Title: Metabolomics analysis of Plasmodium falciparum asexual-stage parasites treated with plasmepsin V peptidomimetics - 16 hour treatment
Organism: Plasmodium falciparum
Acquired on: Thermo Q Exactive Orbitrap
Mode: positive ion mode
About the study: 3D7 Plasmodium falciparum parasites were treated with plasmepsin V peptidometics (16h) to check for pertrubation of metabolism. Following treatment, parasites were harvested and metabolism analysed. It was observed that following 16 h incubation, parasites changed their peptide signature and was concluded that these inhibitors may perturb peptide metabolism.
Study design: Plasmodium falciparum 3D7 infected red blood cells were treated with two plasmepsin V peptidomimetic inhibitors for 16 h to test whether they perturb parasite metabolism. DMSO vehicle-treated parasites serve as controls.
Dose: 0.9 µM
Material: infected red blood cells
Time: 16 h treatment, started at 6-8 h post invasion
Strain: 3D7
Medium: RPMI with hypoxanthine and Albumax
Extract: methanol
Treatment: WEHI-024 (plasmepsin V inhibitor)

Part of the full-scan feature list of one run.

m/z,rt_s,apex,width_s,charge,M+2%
616.175,613,2.8e6,82,-,-
132.102,618,1.0e7,15,1,-
272.106,618,8.5e5,15,1,-
154.084,618,7.4e5,10,-,-
239.159,618,3.9e5,5,-,-
204.123,619,3.4e7,15,1,-
86.096,619,8.5e5,16,-,-
370.200,622,5.3e6,14,1,5
206.128,622,4.2e5,13,-,-
323.062,623,1.0e6,25,-,-
284.073,623,4.7e5,21,-,-
276.101,623,4.5e5,16,-,-
283.069,626,4.3e6,22,-,-
263.082,626,1.8e6,23,-,-
239.013,626,6.3e5,12,-,-
261.087,627,4.2e7,22,-,-
99.092,627,8.9e5,18,-,-
292.133,627,5.2e5,11,-,-
544.152,627,3.5e5,11,-,-
242.105,628,1.3e6,19,-,-
152.037,628,3.9e5,16,-,-
88.076,628,3.6e5,13,-,-
239.105,628,3.5e8,19,1,-
521.168,628,2.2e6,13,1,-
284.163,628,2.1e6,20,1,-
977.380,628,4.6e5,9,-,-
710.273,628,3.8e5,5,-,-
627.132,628,3.7e5,10,-,-
477.204,629,5.4e7,14,1,10
499.186,629,2.2e7,15,1,10
975.382,629,1.5e6,10,-,-
781.247,629,9.3e5,9,1,-
803.229,629,8.4e5,8,-,-
1063.312,629,3.6e5,6,-,-
716.305,629,3.4e5,11,-,-
737.284,630,9.5e6,12,1,21
737.785,630,9.6e5,12,-,-
239.205,630,8.5e5,16,-,-
629.226,630,5.0e5,8,2,-
262.091,631,3.9e6,22,-,-
543.151,631,1.7e6,12,-,-
239.138,631,1.3e6,16,-,-
759.266,631,1.2e6,11,1,-
618.234,631,1.2e6,12,2,-
277.062,631,4.0e5,14,-,-
748.273,631,3.6e5,9,-,-
241.101,632,1.4e7,19,-,-
239.080,632,2.6e6,19,-,-
241.111,632,2.2e6,19,-,-
450.193,632,2.0e6,18,1,-
239.153,632,1.3e6,10,-,-
715.303,632,1.1e6,11,-,-
239.008,632,7.1e5,12,-,-
976.384,632,6.2e5,10,-,-
342.169,632,3.2e5,18,-,-
239.052,633,7.8e5,8,-,-
472.175,633,6.0e5,22,-,-
499.688,633,3.5e5,6,-,-
239.166,633,3.5e5,9,-,-
738.784,633,3.4e5,11,-,-
261.059,633,3.2e5,7,-,-
389.034,634,5.0e5,30,-,-
239.066,638,9.3e5,7,-,-
234.077,639,2.5e6,27,1,-
162.076,639,5.7e5,12,-,-
248.149,639,4.8e5,14,-,-
118.086,647,2.7e7,14,1,-
132.102,647,1.6e7,14,1,-
86.096,647,1.6e6,14,1,-
154.084,647,8.7e5,15,1,-
276.101,648,4.1e5,15,-,-
150.058,669,8.8e6,15,1,5
188.128,669,2.2e6,15,1,-
133.032,669,1.1e6,15,-,-
205.097,677,1.9e6,18,-,-
188.071,677,6.2e5,17,-,-
234.096,678,4.0e5,15,-,-
206.102,683,9.0e5,19,-,-
187.108,683,8.6e5,18,1,-
205.118,687,5.0e5,16,-,-
217.118,688,6.1e5,21,1,-
340.881,689,3.3e5,75,-,-
246.091,692,4.7e5,16,1,-
198.124,695,9.7e6,17,1,-
154.134,695,4.9e5,15,1,-
274.910,696,3.7e5,78,-,-
168.946,697,4.3e5,92,-,-
191.103,701,3.8e5,17,-,-
234.917,702,5.7e5,85,-,-
224.113,702,3.2e5,15,1,-
160.097,703,4.6e5,19,-,-
189.123,706,4.5e5,16,1,-
130.086,712,2.2e6,16,1,-
204.087,712,1.4e6,35,-,-
222.097,712,6.3e5,37,-,-
244.079,713,1.9e6,40,-,-
186.076,713,3.9e5,35,1,-
176.128,720,4.9e5,17,-,-
203.139,721,1.8e6,15,1,-
140.068,721,3.9e5,11,-,-
